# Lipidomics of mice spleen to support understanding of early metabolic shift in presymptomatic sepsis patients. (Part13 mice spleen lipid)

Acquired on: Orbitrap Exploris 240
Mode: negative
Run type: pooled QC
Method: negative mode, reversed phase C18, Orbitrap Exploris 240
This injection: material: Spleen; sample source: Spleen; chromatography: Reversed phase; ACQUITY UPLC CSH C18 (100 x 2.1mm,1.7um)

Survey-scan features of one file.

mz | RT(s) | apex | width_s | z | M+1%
782.039 | 376 | 1.1e5 | 3 | - | -
239.903 | 376 | 9.6e4 | 20 | - | -
772.520 | 376 | 8.9e4 | 9 | - | -
816.070 | 377 | 2.9e5 | 7 | - | -
813.192 | 378 | 1.4e5 | 5 | 1 | 70
834.115 | 378 | 1.4e5 | 7 | 1 | 81
846.011 | 378 | 1.4e5 | 5 | 1 | 84
842.147 | 378 | 1.1e5 | 7 | - | -
754.177 | 378 | 1.0e5 | 5 | - | -
521.082 | 378 | 5.7e5 | 6 | 1 | 44
611.133 | 378 | 4.9e5 | 5 | 1 | 48
771.146 | 378 | 3.1e5 | 6 | 1 | 63
742.154 | 378 | 2.2e5 | 6 | 1 | 59
773.068 | 378 | 1.9e5 | 5 | 1 | 64
868.047 | 378 | 1.7e5 | 6 | 1 | 75
321.904 | 378 | 1.6e5 | 8 | - | -
832.118 | 378 | 1.4e5 | 7 | - | -
833.119 | 378 | 1.2e5 | 7 | - | -
768.188 | 378 | 1.1e5 | 6 | 1 | 70
227.494 | 378 | 1.1e5 | 7 | - | -
755.175 | 379 | 3.3e5 | 6 | 1 | 74
806.041 | 379 | 2.4e5 | 6 | 1 | 69
753.541 | 379 | 1.5e5 | 7 | 1 | 41
962.535 | 379 | 1.5e5 | 7 | - | -
878.078 | 379 | 1.2e5 | 6 | - | -
850.121 | 379 | 9.0e4 | 6 | - | -
249.978 | 380 | 5.5e5 | 3 | - | -
225.897 | 380 | 4.2e5 | 3 | - | -
871.533 | 380 | 4.0e5 | 6 | 1 | 49
229.921 | 380 | 3.3e5 | 14 | - | -
831.042 | 380 | 3.0e5 | 6 | 1 | 50
217.866 | 380 | 3.0e5 | 16 | - | -
817.072 | 380 | 2.6e5 | 5 | - | -
815.031 | 380 | 2.3e5 | 6 | 1 | 33
231.917 | 380 | 2.1e5 | 12 | - | -
964.075 | 380 | 1.9e5 | 6 | - | -
841.071 | 380 | 1.7e5 | 7 | 1 | 81
835.047 | 380 | 1.5e5 | 7 | - | -
313.968 | 380 | 1.5e5 | 6 | - | -
241.946 | 380 | 1.4e5 | 6 | - | -
943.023 | 380 | 1.4e5 | 7 | - | -
843.149 | 380 | 1.3e5 | 7 | - | -
816.531 | 380 | 1.3e5 | 7 | - | -
1030.046 | 380 | 1.2e5 | 7 | - | -
305.936 | 380 | 1.2e5 | 17 | - | -
639.127 | 380 | 9.6e4 | 5 | - | -
944.020 | 380 | 2.0e5 | 7 | 1 | 61
1024.504 | 380 | 1.5e5 | 5 | 1 | 41
942.022 | 380 | 1.4e5 | 7 | - | -
885.550 | 380 | 1.3e5 | 8 | 2 | 95
880.154 | 380 | 1.2e5 | 7 | - | -
853.134 | 380 | 1.2e5 | 5 | 1 | 63
849.121 | 380 | 9.2e4 | 5 | - | -
817.157 | 381 | 5.1e5 | 6 | 1 | 73
952.051 | 381 | 4.2e5 | 6 | 1 | 94
894.547 | 381 | 4.0e5 | 7 | 1 | 54
933.125 | 381 | 3.4e5 | 7 | 1 | 87
727.107 | 381 | 3.1e5 | 7 | 1 | 73
893.155 | 381 | 2.8e5 | 5 | 1 | 87
808.512 | 381 | 1.6e5 | 11 | - | -
771.517 | 381 | 1.3e5 | 10 | - | -
882.151 | 381 | 1.2e5 | 3 | - | -
346.018 | 381 | 1.2e5 | 16 | - | -
1007.149 | 381 | 9.6e4 | 9 | 1 | 93
812.545 | 382 | 2.8e5 | 7 | 1 | 50
956.517 | 382 | 2.2e5 | 8 | 1 | 53
492.109 | 382 | 1.4e5 | 14 | - | -
504.135 | 382 | 1.4e5 | 17 | - | -
1009.131 | 382 | 1.2e5 | 6 | 1 | 93
931.148 | 382 | 1.1e5 | 7 | - | -
494.244 | 382 | 9.7e4 | 14 | - | -
502.137 | 382 | 1.8e5 | 15 | - | -
843.542 | 382 | 1.8e5 | 5 | - | -
205.840 | 383 | 4.5e5 | 18 | - | -
207.837 | 384 | 4.5e5 | 18 | - | -
297.869 | 384 | 1.1e5 | 14 | - | -
221.842 | 384 | 4.7e5 | 19 | - | -
341.049 | 384 | 2.6e5 | 20 | - | -
255.822 | 384 | 2.1e5 | 11 | - | -
784.512 | 384 | 1.9e5 | 9 | 1 | 50
712.492 | 384 | 1.8e5 | 7 | 1 | 38
219.892 | 384 | 1.2e5 | 14 | - | -
257.819 | 385 | 2.1e5 | 16 | - | -
261.892 | 385 | 2.1e5 | 13 | - | -
221.889 | 386 | 1.2e5 | 18 | - | -
299.866 | 386 | 9.1e4 | 15 | - | -
303.939 | 388 | 1.4e5 | 13 | - | -
778.045 | 388 | 9.7e4 | 6 | 1 | 50
209.834 | 388 | 1.6e5 | 18 | - | -
769.148 | 388 | 1.2e5 | 5 | 1 | 65
223.840 | 388 | 9.0e4 | 16 | - | -
201.802 | 389 | 9.6e4 | 10 | - | -
864.163 | 390 | 1.1e5 | 4 | - | -
814.030 | 390 | 6.5e5 | 6 | - | -
845.083 | 390 | 4.6e5 | 5 | - | -
842.072 | 390 | 4.5e5 | 6 | 1 | 70
834.116 | 390 | 3.7e5 | 5 | - | -
845.146 | 390 | 3.4e5 | 6 | - | -
897.082 | 390 | 2.9e5 | 5 | - | -
229.874 | 390 | 2.7e5 | 12 | - | -
